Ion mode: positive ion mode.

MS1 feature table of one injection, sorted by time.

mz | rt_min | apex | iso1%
526.533 | 15.05 | 2.4e1 | -
524.507 | 15.05 | 2.0e1 | -
512.513 | 15.05 | 1.7e1 | -
114.017 | 15.06 | 2.2e1 | -
622.626 | 15.06 | 1.7e1 | -
540.553 | 15.06 | 1.1e1 | -
110.908 | 15.06 | 6.1e0 | -
110.018 | 15.07 | 3.2e1 | -
636.651 | 15.07 | 1.7e1 | -
102.097 | 15.07 | 1.2e1 | -
466.423 | 15.07 | 1.0e1 | -
256.919 | 15.08 | 3.6e1 | -
453.793 | 15.08 | 3.5e1 | -
596.613 | 15.08 | 1.8e1 | -
147.953 | 15.08 | 1.1e1 | -
453.786 | 15.09 | 2.7e1 | -
522.499 | 15.09 | 2.3e1 | -
533.504 | 15.09 | 1.0e1 | -
114.015 | 15.09 | 2.5e1 | -
536.516 | 15.09 | 2.3e1 | -
560.523 | 15.09 | 1.7e1 | -
927.233 | 15.09 | 1.6e1 | -
579.566 | 15.09 | 1.1e1 | -
124.961 | 15.09 | 9.1e0 | -
109.518 | 15.10 | 1.2e1 | -
480.470 | 15.10 | 1.2e1 | -
125.973 | 15.10 | 1.1e1 | -
686.659 | 15.10 | 9.1e0 | -
594.597 | 15.11 | 2.2e1 | -
638.645 | 15.11 | 1.2e1 | -
146.985 | 15.12 | 2.3e1 | -
578.569 | 15.12 | 2.3e1 | -
244.887 | 15.12 | 2.3e1 | -
506.468 | 15.12 | 1.6e1 | -
110.519 | 15.12 | 8.1e0 | -
562.528 | 15.13 | 2.4e1 | -
113.517 | 15.13 | 1.4e1 | -
561.522 | 15.13 | 1.0e1 | -
668.595 | 15.13 | 8.1e0 | -
450.409 | 15.13 | 4.1e0 | -
550.540 | 15.14 | 2.2e1 | -
124.969 | 15.14 | 1.4e1 | -
465.264 | 15.15 | 1.6e1 | -
161.980 | 15.15 | 6.1e0 | -
100.958 | 15.15 | 2.4e1 | -
313.900 | 15.15 | 1.8e1 | -
577.559 | 15.15 | 1.2e1 | -
138.979 | 15.16 | 3.9e1 | -
524.505 | 15.16 | 2.7e1 | -
620.608 | 15.16 | 2.0e1 | -
494.810 | 15.16 | 1.9e1 | -
137.969 | 15.16 | 1.7e1 | -
338.342 | 15.17 | 3.0e1 | -
185.991 | 15.17 | 1.6e1 | -
565.531 | 15.17 | 1.4e1 | -
616.564 | 15.17 | 1.2e1 | -
576.541 | 15.18 | 2.2e1 | -
124.964 | 15.18 | 1.2e1 | -
117.963 | 15.19 | 2.5e1 | -
102.509 | 15.19 | 1.6e1 | -
595.596 | 15.19 | 1.2e1 | -
117.958 | 15.20 | 2.0e1 | -
110.017 | 15.20 | 2.8e1 | -
618.584 | 15.20 | 2.1e1 | -
158.958 | 15.20 | 1.9e1 | -
590.563 | 15.20 | 1.9e1 | -
576.549 | 15.20 | 1.9e1 | -
532.472 | 15.20 | 1.2e1 | -
696.644 | 15.20 | 1.2e1 | -
112.970 | 15.20 | 1.0e1 | -
389.813 | 15.20 | 7.7e0 | -
534.501 | 15.21 | 3.4e1 | -
548.517 | 15.21 | 3.3e1 | 33
167.992 | 15.21 | 1.7e1 | -
551.532 | 15.21 | 1.6e1 | -
674.672 | 15.21 | 1.2e1 | -
524.525 | 15.22 | 2.6e1 | -
496.495 | 15.22 | 2.1e1 | -
258.911 | 15.22 | 1.5e1 | -
111.466 | 15.22 | 1.1e1 | -
508.492 | 15.23 | 2.0e1 | -
471.327 | 15.23 | 1.2e1 | -
183.960 | 15.24 | 1.6e1 | -
688.672 | 15.24 | 1.1e1 | -
354.936 | 15.24 | 8.1e0 | -
566.562 | 15.25 | 2.9e1 | -
111.745 | 15.25 | 1.2e1 | -
136.023 | 15.25 | 1.1e1 | -
124.968 | 15.26 | 1.7e1 | -
565.549 | 15.26 | 1.5e1 | -
537.519 | 15.26 | 1.5e1 | -
588.556 | 15.26 | 1.7e1 | -
607.580 | 15.26 | 1.5e1 | -
113.520 | 15.26 | 1.4e1 | -
633.632 | 15.26 | 1.3e1 | -
570.474 | 15.26 | 1.1e1 | -
584.588 | 15.26 | 1.1e1 | -
578.559 | 15.27 | 2.8e1 | -
156.994 | 15.27 | 1.7e1 | -
619.601 | 15.27 | 1.2e1 | -
